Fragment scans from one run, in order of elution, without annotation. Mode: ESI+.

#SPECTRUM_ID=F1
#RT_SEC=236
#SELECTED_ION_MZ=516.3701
• [89.057,3181]
• [103.074,7431]
• [107.969,3562]
• [121.025,2298]
• [133.085,6474]
• [147.055,3486]
• [147.101,2683]
• [170.090,3640]
• [188.015,2413]
• [193.050,8388]
• [201.108,3830]
• [232.075,3103]
• [237.074,8964]
• [255.065,2413]
• [256.069,2834]
• [259.196,3103]
• [261.141,2184]
• [304.188,3371]
• [306.159,3601]
• [311.255,2452]
• [337.237,2912]
• [369.151,4941]
• [387.794,2298]
• [402.210,3447]
• [407.278,3410]
• [416.254,2490]
• [452.201,2146]
• [455.265,2452]
• [456.087,2566]
• [467.937,2261]
• [479.342,2644]
• [486.110,3181]
• [499.346,9999]
• [501.290,2988]
• [514.305,5170]
• [514.358,3794]
$$$$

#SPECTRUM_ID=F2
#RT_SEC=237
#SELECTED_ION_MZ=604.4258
• [103.075,1016]
• [133.084,980]
• [205.147,801]
• [219.138,502]
• [219.161,705]
• [249.170,1255]
• [254.162,872]
• [283.171,825]
• [286.937,526]
• [293.004,442]
• [294.927,681]
• [297.162,836]
• [298.959,1123]
• [304.754,812]
• [372.185,669]
• [399.168,836]
• [400.188,478]
• [413.266,776]
• [437.904,729]
• [446.717,394]
• [481.032,956]
• [490.142,382]
• [504.320,860]
• [518.307,442]
• [521.285,621]
• [526.047,526]
• [555.205,860]
• [557.194,490]
• [583.554,1003]
• [586.297,490]
• [587.404,2510]
• [588.402,1147]
• [601.308,621]
• [602.281,693]
• [602.393,561]
• [604.425,9999]
$$$$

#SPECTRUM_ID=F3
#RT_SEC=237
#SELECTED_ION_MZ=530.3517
• [133.088,1932]
• [149.028,1645]
• [161.110,1697]
• [175.094,1175]
• [177.108,2245]
• [184.071,1854]
• [193.047,5170]
• [205.147,1854]
• [229.103,1462]
• [237.091,1384]
• [238.076,1854]
• [271.193,1305]
• [286.887,757]
• [325.099,783]
• [329.049,1880]
• [349.189,1723]
• [367.404,652]
• [388.936,1070]
• [393.226,1618]
• [395.205,1279]
• [412.047,940]
• [414.327,2715]
• [439.119,1905]
• [441.241,1279]
• [446.062,601]
• [453.750,1070]
• [475.290,1097]
• [495.107,862]
• [495.228,1802]
• [511.353,1279]
• [513.327,1958]
• [514.380,2115]
• [527.291,2245]
• [528.229,1384]
• [528.334,1201]
• [530.348,9999]
$$$$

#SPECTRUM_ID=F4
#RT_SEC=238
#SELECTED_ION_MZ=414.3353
• [133.102,452]
• [143.074,283]
• [162.116,324]
• [185.078,297]
• [196.091,224]
• [211.145,328]
• [215.190,338]
• [218.175,276]
• [228.118,403]
• [243.099,214]
• [251.181,235]
• [255.084,248]
• [291.160,162]
• [295.821,328]
• [301.112,224]
• [305.095,338]
• [319.142,110]
• [333.153,269]
• [351.138,93]
• [355.190,314]
• [368.258,266]
• [372.183,193]
• [379.113,231]
• [379.200,210]
• [387.155,231]
• [390.158,145]
• [395.076,207]
• [398.180,245]
• [412.257,172]
• [414.336,9999]
$$$$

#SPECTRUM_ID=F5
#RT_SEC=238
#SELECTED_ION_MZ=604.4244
• [87.037,2754]
• [89.060,3547]
• [129.103,3850]
• [133.089,3923]
• [147.083,3359]
• [147.100,2793]
• [175.095,3020]
• [187.124,2490]
• [212.090,4226]
• [217.140,3623]
• [248.801,2641]
• [280.767,2829]
• [305.167,2302]
• [307.216,4755]
• [331.114,2490]
• [336.211,3999]
• [347.206,3623]
• [357.211,2717]
• [383.269,3623]
• [410.901,2829]
• [422.188,2605]
• [427.994,2529]
• [430.145,3056]
• [497.899,2566]
• [514.948,2717]
• [528.135,3283]
• [547.302,2981]
• [549.266,3056]
• [561.898,2717]
• [569.037,3208]
• [576.953,4716]
• [581.980,2981]
• [587.041,3547]
• [587.409,7997]
• [602.374,4113]
• [604.430,9999]
$$$$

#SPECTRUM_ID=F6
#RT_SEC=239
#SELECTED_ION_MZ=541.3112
• [80.055,3332]
• [89.063,2959]
• [95.007,2822]
• [101.092,2483]
• [105.042,3401]
• [115.082,2722]
• [149.030,3877]
• [177.105,2822]
• [193.012,2754]
• [193.048,9999]
• [208.090,4592]
• [215.160,2414]
• [228.147,2822]
• [233.169,2890]
• [237.081,3571]
• [242.208,3366]
• [298.912,2585]
• [300.910,2722]
• [345.124,2585]
• [349.202,2551]
• [359.140,2414]
• [367.184,3808]
• [382.215,2551]
• [427.240,2788]
• [445.110,2517]
• [460.230,2347]
• [466.963,3027]
• [479.353,2347]
• [495.156,2109]
• [498.484,7856]
• [499.497,2448]
• [503.022,2585]
• [519.039,2585]
• [519.268,2245]
• [527.289,2347]
• [541.316,2380]
$$$$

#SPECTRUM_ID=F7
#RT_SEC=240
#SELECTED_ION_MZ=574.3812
• [87.041,6122]
• [117.051,3039]
• [193.046,9999]
• [193.152,3613]
• [226.103,2907]
• [237.071,8720]
• [249.033,2379]
• [249.147,2467]
• [265.139,2379]
• [268.222,2644]
• [296.142,3259]
• [319.166,3921]
• [333.794,3479]
• [337.261,3039]
• [341.227,3745]
• [347.179,2732]
• [355.124,2600]
• [369.924,3039]
• [373.201,3613]
• [391.796,3391]
• [416.197,3259]
• [423.178,2951]
• [427.202,2688]
• [436.146,3039]
• [439.148,2951]
• [487.016,3833]
• [502.889,2644]
• [526.268,2423]
• [528.126,3127]
• [530.597,3921]
• [544.821,2776]
• [552.231,2467]
• [556.195,3259]
• [557.340,3171]
• [559.313,3083]
• [571.394,3259]
$$$$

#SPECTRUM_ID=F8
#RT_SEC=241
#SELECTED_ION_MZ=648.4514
• [103.084,1091]
• [117.088,1141]
• [133.084,621]
• [160.809,1393]
• [174.068,1544]
• [191.115,1141]
• [199.126,1544]
• [265.107,906]
• [293.198,2080]
• [294.125,503]
• [311.221,1291]
• [315.048,1878]
• [337.048,889]
• [337.251,990]
• [347.191,939]
• [423.306,755]
• [441.214,822]
• [457.290,772]
• [460.028,1627]
• [498.362,1460]
• [503.107,1174]
• [545.305,956]
• [546.428,470]
• [561.170,1023]
• [583.089,604]
• [597.372,839]
• [623.349,1158]
• [627.362,1124]
• [631.332,1393]
• [631.423,923]
• [631.450,1493]
• [631.592,1107]
• [632.412,806]
• [632.459,806]
• [646.415,1694]
• [648.456,9999]
$$$$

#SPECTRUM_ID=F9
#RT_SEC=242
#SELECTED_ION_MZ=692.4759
• [113.057,1362]
• [117.092,1380]
• [124.087,1575]
• [132.069,1097]
• [133.085,4777]
• [155.096,1752]
• [185.117,2053]
• [191.124,1310]
• [195.090,1539]
• [205.142,1133]
• [223.146,1186]
• [230.143,1752]
• [235.115,1291]
• [270.200,1416]
• [279.132,1752]
• [283.195,1044]
• [289.198,1610]
• [292.180,1203]
• [322.222,1168]
• [326.166,1186]
• [334.877,1416]
• [335.001,1699]
• [341.187,1999]
• [375.161,1822]
• [395.260,1097]
• [529.268,1310]
• [567.321,1487]
• [596.339,1133]
• [609.359,1468]
• [640.238,1805]
• [651.990,1681]
• [675.475,1752]
• [690.433,1451]
• [690.463,1291]
• [690.565,1256]
• [692.484,9999]
$$$$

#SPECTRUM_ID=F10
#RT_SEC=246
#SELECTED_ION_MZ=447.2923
• [95.048,1184]
• [103.053,722]
• [133.082,1424]
• [134.088,856]
• [177.107,481]
• [193.044,693]
• [198.104,597]
• [226.110,674]
• [228.110,1039]
• [229.117,433]
• [237.073,654]
• [239.082,702]
• [239.903,106]
• [243.056,356]
• [275.152,654]
• [285.761,115]
• [315.189,520]
• [341.250,260]
• [347.172,327]
• [370.271,664]
• [385.084,751]
• [386.095,404]
• [387.174,318]
• [389.177,626]
• [396.976,654]
• [400.140,866]
• [406.245,471]
• [407.074,491]
• [407.210,626]
• [411.224,327]
• [417.236,635]
• [418.935,606]
• [429.190,904]
• [445.079,577]
• [447.293,9999]
$$$$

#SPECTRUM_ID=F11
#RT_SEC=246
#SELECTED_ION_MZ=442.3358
• [117.092,1696]
• [155.104,2756]
• [162.102,1732]
• [193.062,3074]
• [215.166,3392]
• [237.059,1696]
• [240.174,2968]
• [278.171,3180]
• [294.153,1272]
• [302.060,2050]
• [323.975,2014]
• [335.999,2898]
• [341.243,2862]
• [359.177,2968]
• [369.155,3252]
• [381.137,3604]
• [384.200,1095]
• [392.692,1944]
• [396.179,2085]
• [409.190,2403]
• [425.315,9999]
• [425.393,2014]
• [426.317,3004]
• [427.223,2156]
• [437.247,848]
• [440.265,2686]
• [440.305,1908]
$$$$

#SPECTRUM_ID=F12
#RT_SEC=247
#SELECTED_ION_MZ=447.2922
• [103.074,648]
• [113.097,1583]
• [133.084,720]
• [147.111,1043]
• [149.023,720]
• [159.135,1907]
• [171.044,1493]
• [216.135,1546]
• [228.120,1061]
• [231.043,1079]
• [237.071,1493]
• [242.215,1528]
• [274.984,1151]
• [280.113,917]
• [298.104,2068]
• [333.293,899]
• [342.027,1744]
• [387.255,539]
• [391.149,720]
• [393.128,1691]
• [403.147,1367]
• [409.251,1241]
• [413.844,378]
• [415.032,1187]
• [427.213,792]
• [430.114,1313]
• [431.212,1205]
• [437.771,1385]
• [445.231,1474]
• [445.261,1025]
• [445.325,576]
• [447.291,9999]
$$$$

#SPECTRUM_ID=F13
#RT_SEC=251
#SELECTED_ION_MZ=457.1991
• [131.089,7158]
• [151.098,7435]
• [175.117,1560]
• [177.111,9999]
• [183.116,4130]
• [188.100,9356]
• [189.087,7063]
• [228.118,5690]
• [260.103,5230]
• [264.181,8991]
• [281.014,5690]
• [281.098,4864]
• [302.967,1652]
• [305.185,4130]
• [323.180,3853]
• [348.161,4678]
• [371.193,3853]
• [377.253,6146]
• [414.230,4773]
• [415.926,7706]
• [422.235,9546]
• [433.041,4130]
• [437.195,2202]
• [438.270,4956]
• [439.289,2478]
• [439.797,2111]
• [455.199,1926]
$$$$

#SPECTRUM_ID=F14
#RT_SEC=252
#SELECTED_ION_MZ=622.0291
• [89.058,663]
• [89.083,598]
• [103.036,448]
• [107.067,637]
• [113.059,630]
• [133.085,1396]
• [221.127,650]
• [225.929,598]
• [229.923,1059]
• [263.100,688]
• [267.955,688]
• [278.003,468]
• [290.932,455]
• [301.029,435]
• [323.216,442]
• [331.967,624]
• [333.054,435]
• [334.925,539]
• [339.245,526]
• [344.056,520]
• [350.166,481]
• [351.025,455]
• [371.972,656]
• [373.963,552]
• [425.101,487]
• [436.991,481]
• [439.157,624]
• [456.986,552]
• [477.006,481]
• [539.991,559]
• [558.015,682]
• [599.311,507]
• [619.445,1332]
• [620.339,546]
• [620.431,468]
• [622.027,9999]
$$$$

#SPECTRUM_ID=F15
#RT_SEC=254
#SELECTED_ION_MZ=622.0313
• [133.085,735]
• [175.096,875]
• [177.110,1268]
• [193.027,463]
• [204.089,805]
• [211.150,425]
• [228.121,406]
• [233.144,438]
• [248.804,621]
• [261.181,444]
• [263.113,609]
• [269.937,856]
• [274.936,596]
• [289.959,482]
• [293.187,438]
• [312.210,602]
• [351.951,418]
• [378.131,444]
• [381.173,469]
• [393.946,532]
• [394.192,552]
• [413.976,932]
• [437.236,526]
• [451.332,431]
• [455.988,609]
• [515.909,444]
• [540.021,774]
• [541.016,431]
• [563.237,482]
• [595.499,532]
• [601.221,691]
• [601.430,450]
• [602.726,431]
• [618.449,596]
• [619.478,862]
• [622.030,9999]
$$$$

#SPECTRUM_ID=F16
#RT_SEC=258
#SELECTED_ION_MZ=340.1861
• [123.039,870]
• [127.078,659]
• [175.092,1305]
• [184.121,994]
• [197.121,348]
• [199.110,981]
• [211.129,956]
• [229.120,447]
• [232.047,745]
• [239.145,870]
• [277.186,671]
• [289.185,1218]
• [294.052,770]
• [299.164,9999]
• [300.134,584]
• [300.166,2311]
• [303.188,1341]
• [307.186,659]
• [317.166,1714]
• [318.161,857]
• [319.023,621]
• [321.199,857]
• [323.210,820]
• [338.197,944]
• [340.191,4882]
$$$$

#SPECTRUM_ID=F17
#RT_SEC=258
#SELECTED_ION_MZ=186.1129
• [99.061,2939]
• [163.130,965]
• [180.976,921]
• [181.125,2719]
• [181.954,3947]
• [186.112,9999]
$$$$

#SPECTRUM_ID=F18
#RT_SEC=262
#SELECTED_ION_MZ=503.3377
• [105.067,918]
• [133.086,1460]
• [161.129,1196]
• [165.086,1099]
• [177.114,1446]
• [186.112,1279]
• [193.043,1141]
• [205.142,807]
• [227.182,946]
• [228.119,1001]
• [237.018,1001]
• [238.173,959]
• [257.191,1099]
• [261.056,890]
• [269.116,1377]
• [272.149,1113]
• [281.103,834]
• [295.198,904]
• [314.663,1571]
• [329.224,918]
• [333.213,1168]
• [336.206,987]
• [342.870,1279]
• [351.201,918]
• [361.256,987]
• [369.153,890]
• [375.178,1614]
• [397.955,1071]
• [402.871,1001]
• [403.304,876]
• [428.197,1224]
• [437.304,1529]
• [459.298,848]
• [470.097,1084]
• [477.121,807]
• [503.335,9999]
$$$$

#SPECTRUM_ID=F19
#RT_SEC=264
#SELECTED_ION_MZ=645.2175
• [103.036,1719]
• [117.095,1279]
• [134.088,1572]
• [177.114,2047]
• [202.021,1955]
• [208.072,1462]
• [208.099,1133]
• [215.033,1078]
• [226.094,1207]
• [237.132,1462]
• [253.107,1902]
• [263.088,933]
• [276.101,1517]
• [277.118,1060]
• [300.204,1261]
• [307.190,1352]
• [309.188,1207]
• [317.105,1371]
• [355.176,1554]
• [369.146,1060]
• [393.220,1078]
• [419.045,1097]
• [439.261,2175]
• [440.264,1426]
• [444.159,1023]
• [538.339,2248]
• [555.353,1462]
• [559.563,1261]
• [569.276,1261]
• [580.340,1097]
• [583.752,1865]
• [603.049,1279]
• [605.221,1352]
• [609.267,1352]
• [643.008,987]
• [645.213,9999]
$$$$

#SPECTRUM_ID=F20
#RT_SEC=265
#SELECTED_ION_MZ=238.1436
• [178.122,2866]
• [238.147,9999]
$$$$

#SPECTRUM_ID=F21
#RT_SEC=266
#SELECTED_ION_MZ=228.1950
• [95.084,3674]
• [109.096,3674]
• [115.073,4543]
• [119.971,3367]
• [164.933,3674]
• [211.171,7247]
• [228.192,9999]
$$$$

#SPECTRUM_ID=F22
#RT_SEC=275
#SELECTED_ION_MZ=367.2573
• [143.072,1712]
• [161.095,1638]
• [171.116,2059]
• [177.129,521]
• [189.125,1538]
• [190.160,1315]
• [195.109,1612]
• [198.134,1787]
• [210.120,1439]
• [257.191,3672]
• [279.178,1985]
• [285.198,3474]
• [289.203,1687]
• [297.180,1662]
• [309.250,1886]
• [313.128,1415]
• [319.194,3747]
• [321.219,1415]
• [331.182,2307]
• [331.254,1266]
• [336.905,1290]
• [347.198,3449]
• [349.208,9999]
• [349.249,1787]
• [349.282,347]
• [350.206,2854]
• [351.208,2680]
• [352.212,521]
• [355.883,1017]
• [365.132,1564]
$$$$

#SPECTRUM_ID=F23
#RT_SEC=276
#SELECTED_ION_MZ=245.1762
• [98.967,4118]
• [121.096,7144]
• [137.099,5043]
• [140.113,5464]
• [151.071,1009]
• [211.143,9999]
• [228.119,5885]
$$$$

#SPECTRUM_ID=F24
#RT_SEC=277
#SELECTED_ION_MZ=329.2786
• [84.085,1703]
• [115.986,1980]
• [147.115,633]
• [161.129,1544]
• [210.094,2079]
• [211.051,1050]
• [211.777,554]
• [228.124,1743]
• [235.209,1584]
• [240.226,713]
• [241.237,455]
• [242.239,1426]
• [253.123,1228]
• [266.249,1763]
• [269.191,1485]
• [282.874,1089]
• [283.065,1208]
• [295.219,1149]
• [311.242,1485]
• [327.146,911]
• [329.276,9999]
$$$$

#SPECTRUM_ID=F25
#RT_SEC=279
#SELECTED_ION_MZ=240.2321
• [143.000,9769]
• [143.098,1512]
• [159.963,7791]
• [193.976,7208]
• [220.925,3953]
• [221.147,4070]
• [223.163,9999]
• [224.166,6395]
• [238.144,7208]
$$$$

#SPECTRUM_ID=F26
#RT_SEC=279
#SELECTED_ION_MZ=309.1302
• [159.075,1313]
• [178.096,683]
• [188.145,648]
• [205.159,1243]
• [211.052,1647]
• [262.108,1103]
• [277.232,1435]
• [285.834,1120]
• [291.119,1313]
• [307.190,1628]
• [309.132,9999]
$$$$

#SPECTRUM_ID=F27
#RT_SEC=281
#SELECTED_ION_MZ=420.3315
• [101.094,1478]
• [117.092,1499]
• [135.116,1601]
• [155.065,1334]
• [177.111,1889]
• [205.086,1889]
• [219.211,945]
• [229.073,616]
• [229.140,2032]
• [237.142,1376]
• [247.191,1150]
• [252.152,1067]
• [270.251,1315]
• [271.247,1150]
• [275.118,1643]
• [314.263,1171]
• [323.209,2095]
• [331.223,842]
• [336.182,1909]
• [336.912,1294]
• [359.177,1396]
• [375.150,862]
• [376.301,1334]
• [379.126,1376]
• [380.201,1704]
• [381.202,945]
• [382.188,1664]
• [408.168,903]
• [418.245,1355]
• [420.335,9999]
$$$$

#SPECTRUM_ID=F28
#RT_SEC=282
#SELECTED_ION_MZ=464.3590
• [95.084,799]
• [145.120,551]
• [149.059,737]
• [164.124,403]
• [180.098,528]
• [194.037,458]
• [209.074,621]
• [228.134,395]
• [250.165,1164]
• [279.078,675]
• [292.243,496]
• [296.175,613]
• [300.202,574]
• [305.204,411]
• [312.095,357]
• [333.165,388]
• [346.796,698]
• [347.197,652]
• [357.203,520]
• [391.126,388]
• [391.229,395]
• [402.994,349]
• [411.288,675]
• [417.199,380]
• [418.349,489]
• [420.324,574]
• [425.100,659]
• [427.329,621]
• [429.660,357]
• [430.228,349]
• [431.297,698]
• [444.190,435]
• [445.289,341]
• [446.280,535]
• [452.383,403]
• [464.360,9999]
$$$$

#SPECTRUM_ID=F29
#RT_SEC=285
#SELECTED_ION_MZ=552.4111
• [87.047,601]
• [103.076,489]
• [117.090,433]
• [133.087,370]
• [149.117,433]
• [162.110,398]
• [205.141,622]
• [228.125,671]
• [233.136,552]
• [248.912,768]
• [254.206,629]
• [264.094,412]
• [270.242,691]
• [305.121,594]
• [314.250,468]
• [335.159,720]
• [338.216,831]
• [347.216,978]
• [347.958,510]
• [354.358,440]
• [358.299,524]
• [359.217,1097]
• [364.083,419]
• [376.303,468]
• [402.151,419]
• [439.250,398]
• [461.283,447]
• [466.376,447]
• [468.248,524]
• [490.345,384]
• [493.388,580]
• [511.307,531]
• [518.781,559]
• [537.381,468]
• [543.282,384]
• [552.405,9999]
$$$$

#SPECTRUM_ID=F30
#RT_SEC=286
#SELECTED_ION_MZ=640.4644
• [100.080,295]
• [176.045,232]
• [176.131,203]
• [177.110,400]
• [191.175,264]
• [227.250,232]
• [232.158,229]
• [234.133,661]
• [243.245,235]
• [250.170,232]
• [270.238,397]
• [305.130,235]
• [325.132,216]
• [336.822,216]
• [343.184,315]
• [361.230,403]
• [385.096,280]
• [391.213,264]
• [399.158,206]
• [425.079,210]
• [426.265,534]
• [427.284,226]
• [464.354,216]
• [487.150,283]
• [508.383,283]
• [508.621,359]
• [514.868,197]
• [554.929,248]
• [582.453,216]
• [589.317,216]
• [602.022,238]
• [605.528,216]
• [622.362,213]
• [626.436,229]
• [632.842,197]
• [640.457,9999]
$$$$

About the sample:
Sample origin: Homo sapiens
MS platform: maXis
Study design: Skin swab extracts from human subjects, including lesions, were analysed by LC-MS/MS for untargeted metabolomics. Swabs were arranged on two plates, with blanks, pooled QCs, saline and lotion controls.
Preparation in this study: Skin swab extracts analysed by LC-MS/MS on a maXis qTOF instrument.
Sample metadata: material: skin swab extract
Project: skin swabs
